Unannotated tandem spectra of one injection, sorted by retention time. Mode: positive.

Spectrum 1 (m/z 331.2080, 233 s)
329.1956 16
331.2091 100

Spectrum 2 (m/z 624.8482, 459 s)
393.9715 3
455.9897 2
475.9955 2
477.9890 4
540.0062 10
558.0189 4
622.0288 100
623.0314 18

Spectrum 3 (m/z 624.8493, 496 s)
393.9719 2
475.9908 2
477.9899 3
540.0073 10
558.0167 3
622.0285 100
623.0328 18

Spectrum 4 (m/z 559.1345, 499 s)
158.9630 3
216.9248 4
226.9508 6
301.2074 2
559.1320 100

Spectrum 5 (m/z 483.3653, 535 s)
128.9517 3
158.9682 4
184.8895 5
228.2318 5
283.2591 3
481.2619 9
483.3661 100

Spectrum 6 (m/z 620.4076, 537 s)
216.9227 5
226.9515 6
290.9288 7
331.9538 11
333.9526 5
351.9661 9
393.9710 13
395.9658 5
413.9761 13
415.9737 15
455.9871 22
457.9818 7
475.9940 20
477.9898 38
540.0062 100
541.0088 9
558.0146 32
620.4092 16

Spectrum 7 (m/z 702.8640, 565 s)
90.9775 16
158.9627 33
200.9479 11
216.9254 4
226.8744 6
226.9513 100
294.8658 12
294.9410 5
362.8552 10
362.9265 23
363.8477 4
430.8406 5

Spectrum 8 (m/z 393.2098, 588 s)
90.9784 15
158.9629 8
226.9520 5
393.2098 100

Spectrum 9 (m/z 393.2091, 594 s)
80.9483 3
90.9766 11
158.9630 4
184.8887 4
393.2089 100

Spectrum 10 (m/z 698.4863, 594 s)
90.9767 10
158.9635 33
200.9518 15
216.9235 5
218.9215 8
226.9514 100
252.8785 3
294.8632 7
294.9389 9
320.8629 4
362.8520 4
362.9279 19
394.8866 3
430.9155 5
698.4860 66

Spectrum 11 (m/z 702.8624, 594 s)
90.9781 4
158.9639 23
200.9532 17
216.9267 3
226.9510 100
227.9547 5
294.8639 3
294.9402 4
362.8537 5
362.9257 15
430.9095 3
698.9984 4
699.4969 3
699.9936 7
700.9868 2

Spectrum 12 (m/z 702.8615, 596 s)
90.9773 8
158.9628 24
174.9541 3
200.9524 11
216.9217 5
218.9113 2
226.8776 4
226.9514 100
294.8636 4
294.9389 8
362.8532 5
362.9231 9
430.9070 6
698.9866 2
699.4882 13
699.9814 3
700.5010 2

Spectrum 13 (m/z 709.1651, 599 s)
90.9765 6
158.9641 12
200.9515 100
216.9227 8
218.9195 5
226.9531 26
232.9154 7
252.8778 5
310.8357 5
310.9294 7
336.9270 17
368.8892 6
404.9122 5
446.9064 5
707.1665 11
707.4883 9
709.1611 69

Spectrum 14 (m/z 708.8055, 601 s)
90.9784 5
158.9633 11
174.9526 8
200.9523 100
216.9205 4
226.9528 18
232.9096 11
234.9095 4
242.9418 4
300.8961 7
336.9270 13
346.8089 4
368.8802 7
378.9149 6
404.9137 4
437.1935 4
707.1635 12

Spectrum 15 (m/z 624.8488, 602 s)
90.9767 2
158.9644 6
216.9228 7
218.9188 3
226.9524 10
393.9702 3
455.9874 3
540.0095 10
558.0168 3
622.0289 100
623.0349 14

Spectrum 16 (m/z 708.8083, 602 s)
90.9774 11
158.9645 14
174.9512 5
200.9524 100
216.9236 21
226.9514 29
232.9152 11
242.9424 8
252.8780 5
310.9247 12
336.9294 17
378.9153 6
446.9096 5
706.4638 9
707.1725 10

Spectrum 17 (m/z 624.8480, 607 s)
90.9768 4
158.9648 5
216.9227 7
218.9204 3
226.9507 11
352.9011 2
393.9705 2
455.9886 2
477.9861 3
540.0068 10
558.0139 3
622.0292 100
623.0338 19

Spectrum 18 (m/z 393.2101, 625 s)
90.9769 15
158.9656 7
226.9504 3
391.1917 3
393.2097 100

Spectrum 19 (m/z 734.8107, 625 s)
90.9783 5
158.9635 39
200.9533 54
216.9249 15
218.9178 6
226.9509 100
227.9548 6
256.9551 5
268.9348 5
336.9237 12
362.9286 18
394.8832 7
430.9102 5

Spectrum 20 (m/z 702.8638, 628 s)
90.9781 6
158.9633 22
200.9502 5
216.9236 6
226.9520 100
227.9546 4
294.9379 6
336.9216 3
362.9259 14
430.9173 3
699.4824 3

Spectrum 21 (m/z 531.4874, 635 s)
64.9799 2
90.9772 10
158.9640 14
190.9247 4
192.9214 2
200.9519 25
226.9527 12
326.8962 2
528.3906 3
529.4736 2
531.4861 100

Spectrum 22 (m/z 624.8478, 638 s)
80.9490 3
90.9770 4
158.9643 14
200.9525 3
216.9225 17
218.9211 6
226.9517 26
352.8982 3
393.9678 3
413.9762 3
415.9725 3
455.9878 3
477.9915 5
540.0081 15
541.0025 3
558.0111 4
622.0289 100
623.0313 19

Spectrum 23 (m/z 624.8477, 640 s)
80.9493 2
90.9766 5
158.9638 9
200.9504 3
216.9227 14
218.9204 5
226.9514 21
352.9009 2
393.9655 2
477.9920 5
540.0068 10
558.0228 4
622.0300 100
623.0303 13

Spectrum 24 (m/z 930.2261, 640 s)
90.9771 7
158.9648 18
200.9511 13
216.9222 13
218.9221 6
226.9509 51
294.9391 3
336.9278 4
352.8963 13
354.8936 3
362.9289 8
420.8863 13
422.8821 5
430.9130 7
462.8763 3
488.8751 6
556.8577 3
930.2244 100

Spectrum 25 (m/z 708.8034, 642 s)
90.9764 6
174.9537 15
200.9521 100
216.9228 24
218.9220 9
226.9516 39
232.9068 5
234.9068 5
336.9291 15
368.8901 12
378.9112 9
707.1767 8

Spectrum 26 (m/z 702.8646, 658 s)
90.9769 7
158.9638 31
200.9524 5
206.8956 2
216.9232 5
226.9518 100
227.9561 4
294.9383 5
362.9268 16
430.9118 5
495.2699 5
607.3972 4

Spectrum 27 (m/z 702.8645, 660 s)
90.9772 4
158.9635 26
200.9509 5
206.8917 3
216.9238 10
226.9514 100
227.9532 6
228.9585 2
294.9409 5
362.9243 15
430.9151 7
495.2734 4
607.4024 5
663.4598 2

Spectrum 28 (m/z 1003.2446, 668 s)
90.9775 5
158.9642 23
200.9509 13
216.9220 12
218.9183 4
226.9513 68
336.9262 10
352.8942 8
355.0717 6
361.0263 4
362.9252 16
394.8824 9
404.9151 9
430.9191 11
530.8607 4
666.8511 6
674.7756 5
1003.2421 100

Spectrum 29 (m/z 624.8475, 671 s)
90.9777 4
158.9639 17
200.9517 3
216.9225 20
218.9191 5
226.9511 31
352.8997 3
393.9748 2
475.9925 3
477.9890 4
540.0084 10
558.0164 4
622.0289 100
623.0300 20

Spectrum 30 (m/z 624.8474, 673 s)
90.9782 5
158.9645 21
200.9509 3
216.9235 20
218.9193 7
226.9516 30
294.9408 3
352.8952 2
393.9751 4
475.9925 3
477.9959 4
540.0061 13
622.0290 100
623.0311 13

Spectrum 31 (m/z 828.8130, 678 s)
90.9773 8
158.9649 18
200.9525 8
216.9234 46
218.9199 14
226.9515 100
227.9510 4
284.9098 7
294.9395 9
352.8974 33
353.9036 3
354.8939 11
362.9248 19
420.8876 27
422.8820 12
430.9135 14
488.8733 7
498.9035 3

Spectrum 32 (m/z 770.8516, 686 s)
90.9773 5
158.9633 19
200.9500 4
216.9222 3
226.9513 100
227.9573 4
294.9377 8
362.9284 15
430.9139 10

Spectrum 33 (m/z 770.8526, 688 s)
90.9769 6
158.9638 21
200.9510 2
216.9233 6
218.9194 2
226.9509 100
227.9547 4
294.9386 9
362.9278 17
363.9277 3
430.9161 8

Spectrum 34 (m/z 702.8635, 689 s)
90.9773 6
158.9643 33
200.9527 3
216.9232 3
226.9518 100
227.9566 4
294.9401 6
362.9258 12
430.9116 6

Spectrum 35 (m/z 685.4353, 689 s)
80.9485 3
90.9776 6
140.9776 2
158.9641 16
200.9530 7
206.8936 6
216.9223 47
218.9197 18
226.9528 33
284.9123 3
342.8680 8
352.8952 8
354.8952 2
372.4155 3
412.8517 3
559.5287 3
683.4327 3
685.4374 100

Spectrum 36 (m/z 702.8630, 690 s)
90.9775 8
158.9644 33
200.9534 5
216.9216 3
226.9513 100
227.9520 3
228.9581 3
294.9395 5
362.9258 14
430.9119 6

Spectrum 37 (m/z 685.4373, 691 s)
80.9496 2
90.9775 7
158.9624 14
200.9537 7
206.8912 3
216.9217 32
218.9189 20
226.9512 29
284.9083 3
336.9288 3
344.8669 3
352.9016 3
394.8958 2
410.8539 3
683.6354 3
685.4361 100

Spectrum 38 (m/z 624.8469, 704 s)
90.9775 6
158.9638 21
200.9513 6
216.9228 23
218.9193 8
226.9514 46
294.9387 2
352.8954 3
393.9745 4
413.9787 3
455.9882 3
476.0009 2
477.9922 5
540.0082 9
558.0151 5
621.4208 3
622.0300 100
623.0295 16

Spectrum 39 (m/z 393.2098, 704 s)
90.9773 19
158.9636 9
226.9516 9
393.2095 100

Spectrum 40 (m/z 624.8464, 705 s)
90.9768 7
158.9640 23
200.9540 3
216.9229 30
218.9212 8
226.9515 41
227.9580 3
294.9377 2
352.8978 3
393.9738 2
420.8861 3
475.9902 4
477.9866 5
540.0052 10
541.0092 2
558.0201 5
622.0291 100
623.0340 21

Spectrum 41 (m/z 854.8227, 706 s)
90.9788 9
158.9650 31
200.9535 23
216.9231 21
217.9280 12
218.9172 8
226.9509 100
243.9401 6
310.9290 19
336.9262 13
352.8983 13
362.9250 15
378.9151 23
430.9182 7
446.8987 10
447.8993 7
488.8723 7
514.8867 7

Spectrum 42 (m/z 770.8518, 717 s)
90.9770 3
158.9626 18
200.9547 3
216.9206 4
226.9514 100
227.9561 3
294.9392 8
362.9253 22
430.9124 11

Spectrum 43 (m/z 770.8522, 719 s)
90.9769 4
158.9638 14
200.9517 3
216.9235 4
226.9520 100
227.9556 3
294.9405 9
336.9336 2
362.9266 20
430.9139 9
498.8970 2

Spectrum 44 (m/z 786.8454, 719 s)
90.9755 8
158.9639 21
200.9528 33
216.9239 23
218.9173 14
226.9517 100
294.9374 6
310.9301 14
336.9254 12
352.8946 11
362.9215 7
378.9131 16
379.9235 7
404.9198 8
444.9561 6
472.8991 5
540.8802 6
601.0405 5

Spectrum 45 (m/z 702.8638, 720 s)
90.9779 6
158.9637 23
200.9526 5
216.9242 4
226.9512 100
227.9545 4
294.9384 4
362.9265 13
363.9316 2
430.9136 3

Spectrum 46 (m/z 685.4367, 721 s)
64.9781 6
80.9470 4
90.9776 15
107.9680 6
158.9625 19
174.9555 6
200.9512 13
216.9219 42
218.9207 29
226.9509 58
286.9045 4
336.9301 6
344.8680 5
352.8978 5
685.4359 100

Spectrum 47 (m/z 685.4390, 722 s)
90.9777 7
91.9818 4
158.9659 18
200.9511 9
208.8922 5
216.9220 47
218.9180 18
226.9509 38
243.9406 5
342.8686 5
352.8969 7
412.8536 5
682.4210 9
683.4146 6
685.4357 100

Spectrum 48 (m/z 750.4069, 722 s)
158.9641 3
200.9541 2
216.9239 8
218.9188 3
226.9505 10
709.3810 100
710.3834 52
711.3816 59
712.3844 21
713.3884 4

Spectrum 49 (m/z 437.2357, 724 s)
80.9486 4
107.9686 3
184.8891 13
435.2112 4
437.2369 100

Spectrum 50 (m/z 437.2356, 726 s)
162.9952 3
184.8882 11
252.8787 3
435.2195 5
437.2350 100

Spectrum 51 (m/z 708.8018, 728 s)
90.9798 7
158.9656 12
200.9532 100
201.9529 6
216.9229 14
218.9150 6
226.9516 32
232.9084 7
243.9428 8
300.8981 9
310.8370 7
310.9281 8
320.8670 5
336.9306 17
368.8840 14
436.8871 5

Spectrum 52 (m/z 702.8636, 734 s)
90.9775 7
158.9637 24
200.9538 3
226.9516 100
227.9548 3
294.9379 7
362.9274 14
430.9136 5

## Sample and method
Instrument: impact
Sample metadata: method: C18 RP-UHPLC, positive mode, Bruker maXis Impact; run type: blank
Dataset: SEED Sediment Samples Dec 2018
Repository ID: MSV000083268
